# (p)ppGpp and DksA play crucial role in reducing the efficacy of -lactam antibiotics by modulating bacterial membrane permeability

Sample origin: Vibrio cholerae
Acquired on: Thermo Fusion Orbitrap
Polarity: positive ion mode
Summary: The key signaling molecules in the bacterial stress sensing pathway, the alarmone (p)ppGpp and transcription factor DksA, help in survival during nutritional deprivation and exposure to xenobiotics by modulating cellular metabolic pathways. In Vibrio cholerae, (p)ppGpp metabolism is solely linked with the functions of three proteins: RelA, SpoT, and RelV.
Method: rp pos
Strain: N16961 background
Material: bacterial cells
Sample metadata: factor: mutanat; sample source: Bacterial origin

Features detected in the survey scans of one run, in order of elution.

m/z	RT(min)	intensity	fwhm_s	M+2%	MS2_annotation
502.3162	10.83	1.3e5	5	-
283.2632	10.83	7.2e4	12	-
485.2898	10.83	6.1e4	5	-
366.3731	10.83	4.6e4	12	-
200.2009	10.86	5.4e4	5	-
359.7471	10.86	4.6e4	25	-
590.4263	10.89	9.4e4	9	-
507.3293	10.89	8.1e4	9	-
551.3555	10.89	8.1e4	9	-
463.3030	10.89	7.7e4	9	-
419.2769	10.89	6.0e4	7	-
328.2847	10.89	5.5e4	9	-
458.3476	10.89	5.4e4	9	-
683.4340	10.89	5.0e4	9	-
282.2792	10.89	4.3e4	9	-
727.4607	10.89	4.1e4	9	-
766.5317	10.89	4.0e4	9	-
662.4759	10.92	1.9e6	16	-
634.4529	10.92	8.4e4	9	-
546.4002	10.92	7.6e4	9	-
595.3821	10.92	7.0e4	9	-
684.4571	10.92	6.6e4	14	-
502.3739	10.92	6.4e4	9	-
639.4083	10.92	6.3e4	9	-
678.4793	10.92	6.1e4	9	-
702.5073	10.92	4.8e4	21	-
261.2213	10.95	5.1e4	28	-
350.7150	10.95	3.9e4	14	-
693.5262	10.98	4.7e5	21	4
114.0914	10.98	2.8e5	53	-	C6H12NO+
349.1808	10.98	1.5e5	12	-
371.1628	10.98	7.3e4	12	-
547.4721	11.01	3.2e5	25	-	C35H63O4+
512.4157	11.01	1.8e5	9	-	C26H58NO8+
468.3895	11.01	1.7e5	9	-
741.4677	11.01	1.7e5	23	-	C38H71O10P [M+Na]+
556.4419	11.01	1.6e5	9	-
473.3450	11.01	1.5e5	9	-
719.4859	11.01	1.5e5	23	-
736.5121	11.01	1.5e5	19	36	PG 32:2, C38H71O10P [M+NH4]+
517.3711	11.01	1.3e5	9	-
429.3187	11.01	1.3e5	9	-
600.4682	11.01	1.2e5	9	-
561.3973	11.01	1.2e5	9	-
428.3371	11.01	1.1e5	7	-
584.5250	11.01	9.2e4	21	-
644.4944	11.01	8.0e4	7	-
424.3633	11.01	7.8e4	9	-
589.4804	11.01	7.6e4	25	-
495.3893	11.01	7.0e4	7	-
451.3630	11.01	6.9e4	9	-
649.4498	11.01	6.5e4	7	-
310.3105	11.01	5.9e4	9	-
714.5056	11.01	5.8e4	18	-
647.4650	11.01	5.3e4	21	-
539.4153	11.01	4.8e4	7	-
385.2925	11.01	4.4e4	7	-
693.4768	11.01	4.0e4	7	-
712.5122	11.01	3.8e4	18	-
407.3370	11.01	3.6e4	12	-
480.3085	11.04	3.6e5	5	-	LPE 18:1, C23H46NO7P [M+H]+
496.3397	11.04	1.6e5	7	-	LPC 16:0, C24H50NO7P [M+H]+
640.6239	11.04	1.5e5	21	10	C40H82NO4+
605.4234	11.04	8.2e4	7	-
336.3262	11.04	6.4e4	7	-
454.2930	11.07	4.4e6	7	-	LPE 16:0, C21H44NO7P [M+H]+
381.2976	11.07	2.0e5	7	-
476.2748	11.07	1.9e5	7	-	LPE 16:0, C21H44NO7P [M+Na]+
359.3156	11.07	4.4e4	5	-
376.3423	11.07	4.3e4	5	-
668.6556	11.07	3.9e4	34	-
416.3558	11.10	9.9e4	9	-
352.3211	11.10	3.9e4	9	-
338.3419	11.12	5.8e6	9	3	C22H44NO+
360.3238	11.12	6.2e5	9	-
284.2948	11.12	5.0e5	19	1	C18H38NO+
675.6761	11.12	1.2e5	7	-
377.7385	11.12	3.9e4	19	-
385.2925	11.15	1.1e5	5	-
341.2663	11.15	8.7e4	7	-
380.3370	11.15	5.4e4	9	-
363.3105	11.15	5.3e4	9	-
319.2844	11.15	4.8e4	9	-
87.0806	11.18	1.1e5	76	-	C5H11O+
480.3086	11.21	2.1e6	7	-	LPE 18:1, C23H46NO7P [M+H]+
636.4599	11.21	6.0e5	16	7	PE 28:0, C33H66NO8P [M+H]+
660.4598	11.21	2.1e5	11	-	PE 30:2, C35H66NO8P [M+H]+
502.2905	11.21	7.2e4	7	-
516.4162	11.21	7.2e4	48	-
720.5542	11.21	5.4e4	37	-
596.5979	11.27	6.1e6	21	9	C38H78NO3+
101.0962	11.27	1.6e5	53	-
690.5067	11.30	1.6e7	21	10
712.4886	11.30	5.6e5	25	9	C37H72NO8P [M+Na]+
356.7417	11.30	1.4e5	21	-
709.9817	11.30	9.0e4	21	-
337.2351	11.30	7.3e4	7	-
409.3289	11.30	7.1e4	9	-
372.7167	11.30	6.6e4	21	-
612.5927	11.30	6.2e4	14	-
